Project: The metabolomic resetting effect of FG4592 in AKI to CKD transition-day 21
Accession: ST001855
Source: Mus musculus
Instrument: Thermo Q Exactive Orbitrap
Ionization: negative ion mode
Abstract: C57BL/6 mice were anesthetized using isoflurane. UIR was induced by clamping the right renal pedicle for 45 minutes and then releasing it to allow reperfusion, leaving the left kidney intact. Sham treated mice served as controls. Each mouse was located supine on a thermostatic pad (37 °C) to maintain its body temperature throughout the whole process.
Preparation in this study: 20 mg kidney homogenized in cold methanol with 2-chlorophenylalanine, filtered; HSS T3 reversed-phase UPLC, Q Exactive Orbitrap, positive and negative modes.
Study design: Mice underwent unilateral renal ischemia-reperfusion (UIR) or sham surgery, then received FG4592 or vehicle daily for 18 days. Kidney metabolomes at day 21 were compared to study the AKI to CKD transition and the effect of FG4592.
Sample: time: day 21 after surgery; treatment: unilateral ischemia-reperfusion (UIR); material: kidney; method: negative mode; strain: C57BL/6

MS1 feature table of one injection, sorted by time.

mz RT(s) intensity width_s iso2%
137.023 245 2.2e5 5 -
118.050 245 2.0e5 7 -
194.896 245 2.5e4 8 -
147.029 245 1.3e5 11 -
202.108 245 5.9e4 8 -
292.141 246 1.7e5 8 -
137.023 247 2.1e5 4 -
87.007 247 3.5e5 2 -
117.018 247 2.1e5 2 -
143.914 248 1.3e5 18 -
151.025 248 2.7e5 5 -
88.987 249 8.2e4 14 -
138.055 250 1.1e5 16 -
155.009 251 2.5e4 69 -
87.007 251 4.1e5 5 -
117.018 251 2.3e5 3 -
116.034 251 1.9e5 6 -
144.065 251 1.7e5 19 -
129.018 251 1.6e5 14 -
117.927 251 1.2e5 7 -
119.034 251 1.1e5 11 -
288.937 251 3.7e4 99 -
137.023 251 2.1e5 2 -
137.023 253 2.4e5 5 -
146.960 253 1.1e5 17 -
117.018 253 2.1e5 5 -
112.984 255 4.4e5 43 -
118.050 255 1.8e5 4 -
142.050 255 2.6e5 81 -
117.927 255 1.1e5 28 -
134.046 256 3.2e5 19 -
134.893 256 5.0e5 3 -
173.986 257 3.1e4 13 -
151.025 257 2.9e5 6 -
118.050 257 1.9e5 8 -
104.034 257 1.7e5 10 -
262.130 257 4.4e4 8 -
129.018 258 1.4e5 6 -
145.050 258 1.0e5 4 -
116.070 259 3.3e5 16 -
151.025 259 2.6e5 2 -
137.023 259 2.4e5 4 -
116.034 259 2.2e5 4 -
147.029 259 1.3e5 23 -
124.039 259 2.8e5 9 -
194.914 259 2.5e4 12 -
194.896 259 2.5e4 7 -
134.894 260 5.1e5 1 -
117.018 262 2.2e5 3 -
116.034 262 1.9e5 3 -
144.065 262 1.5e5 1 -
304.915 262 3.2e4 57 -
131.034 262 2.0e5 10 -
137.023 263 2.3e5 3 -
279.996 263 3.6e4 12 -
194.914 263 2.4e4 11 -
129.018 264 1.4e5 6 -
151.025 265 2.6e5 8 -
118.050 265 1.8e5 7 -
104.034 265 1.6e5 5 -
117.018 267 2.0e5 2 -
131.034 268 1.8e5 4 -
130.050 268 1.7e5 2 -
124.039 268 2.7e5 9 -
137.023 268 2.1e5 4 -
150.041 268 2.4e4 9 -
158.081 270 3.6e5 140 -
137.023 270 2.1e5 3 -
131.034 270 2.0e5 3 -
116.034 270 2.0e5 11 -
144.065 270 1.7e5 13 -
117.018 270 2.1e5 3 -
91.002 270 1.6e5 121 -
113.023 270 1.1e5 11 -
115.039 271 8.8e4 5 -
151.025 271 2.6e5 8 -
117.018 272 2.0e5 2 -
125.034 272 1.6e5 5 -
134.894 274 5.0e5 2 -
117.018 274 2.1e5 2 -
137.023 274 2.2e5 3 -
117.018 275 2.0e5 3 -
131.034 275 1.8e5 4 -
125.034 275 1.7e5 3 -
115.039 275 9.4e4 8 -
129.018 276 1.4e5 9 -
124.039 277 2.6e5 2 -
144.065 277 1.6e5 7 -
134.046 277 3.2e5 8 -
151.025 277 2.7e5 6 -
125.023 277 6.7e4 9 -
137.023 278 2.2e5 4 -
125.034 278 1.7e5 29 -
158.081 278 3.8e5 6 -
87.007 278 3.1e5 2 -
119.035 278 4.5e4 5 -
251.078 280 3.0e4 25 -
166.017 280 3.2e4 14 -
137.023 281 2.3e5 4 -
117.927 281 9.8e4 3 -
218.997 281 2.5e4 12 -
131.034 282 2.1e5 10 -
130.050 282 1.9e5 20 -
118.050 282 1.8e5 7 -
100.003 282 2.6e4 59 -
137.023 282 2.2e5 2 -
134.046 283 2.9e5 2 -
151.025 283 2.6e5 5 -
129.018 283 1.5e5 24 -
263.044 284 1.0e5 6 -
227.067 284 9.1e4 9 -
265.041 284 3.6e4 5 -
117.927 285 1.1e5 24 -
117.018 285 2.1e5 6 -
144.065 285 1.6e5 4 -
273.073 285 7.3e4 7 -
290.064 285 3.7e4 5 -
242.944 285 3.6e4 95 -
158.977 286 3.1e5 104 -
365.136 286 4.2e4 17 -
134.046 286 3.1e5 4 -
137.023 286 2.3e5 10 -
118.050 288 1.7e5 2 -
158.081 290 5.5e5 11 -
144.065 291 1.7e5 7 -
118.050 291 1.5e5 4 -
116.034 291 2.0e5 22 -
130.050 291 1.8e5 7 -
188.092 291 4.8e4 35 -
309.113 292 2.7e4 5 -
504.089 292 6.8e4 8 -
337.090 293 2.8e4 21 -
112.984 294 4.3e5 26 -
131.034 294 1.9e5 10 -
170.832 294 3.2e4 27 -
325.108 295 3.8e4 5 -
151.025 296 2.6e5 1 -
178.948 296 2.5e4 39 -
87.007 296 4.2e5 30 -
118.050 296 1.9e5 6 -
104.034 296 1.5e5 25 -
125.023 296 7.8e4 39 -
177.902 296 4.3e4 40 -
206.045 297 4.9e4 7 -
151.025 297 2.6e5 3 -
190.054 297 5.6e4 8 -
255.881 298 3.3e4 25 -
269.067 298 3.2e4 8 -
131.034 298 1.9e5 12 -
248.973 298 2.9e4 12 -
137.023 298 2.5e5 5 -
273.892 299 1.0e5 33 -
151.025 300 2.9e5 4 -
137.023 300 2.1e5 5 -
116.034 300 1.9e5 4 -
118.050 300 1.6e5 2 -
346.056 300 5.2e4 6 -
117.018 301 2.2e5 7 -
146.960 301 1.3e5 36 -
134.046 301 4.7e5 14 -
144.915 301 3.1e4 33 -
266.090 302 2.4e4 10 -
134.046 302 5.5e5 8 -
144.065 302 1.8e5 13 -
118.050 302 1.7e5 8 -
217.029 303 3.6e4 8 -
118.903 303 3.9e5 2 -
147.029 304 1.2e5 40 -
99.924 304 2.6e4 65 -
303.051 304 1.6e5 4 30
188.002 304 9.9e4 11 -
231.081 304 4.6e4 4 -
330.070 305 1.7e5 4 -
335.062 305 9.6e4 4 -
535.155 305 7.2e4 2 -
268.071 305 6.2e4 3 -
397.032 305 5.7e4 4 -
366.999 305 3.8e4 4 -
351.036 305 3.1e4 4 -
385.010 305 2.5e4 3 -
325.032 305 2.5e4 4 -
220.918 305 5.0e5 9 87
224.912 305 1.4e5 9 -
428.978 305 4.7e4 3 -
430.975 305 4.0e4 4 -
275.097 305 2.7e4 19 -
156.065 306 4.2e5 9 -
112.984 306 4.1e5 5 -
383.115 306 6.6e4 6 -
293.115 306 2.6e4 5 -
237.092 308 2.4e4 4 -
303.084 308 2.4e4 16 -
130.050 309 1.9e5 12 -
257.078 309 5.3e4 8 -
414.837 309 2.4e4 6 -
154.946 310 1.3e5 6 -
350.072 310 3.0e4 3 -
137.023 310 2.4e5 5 -
144.065 310 1.7e5 9 -
126.030 310 1.1e5 51 -
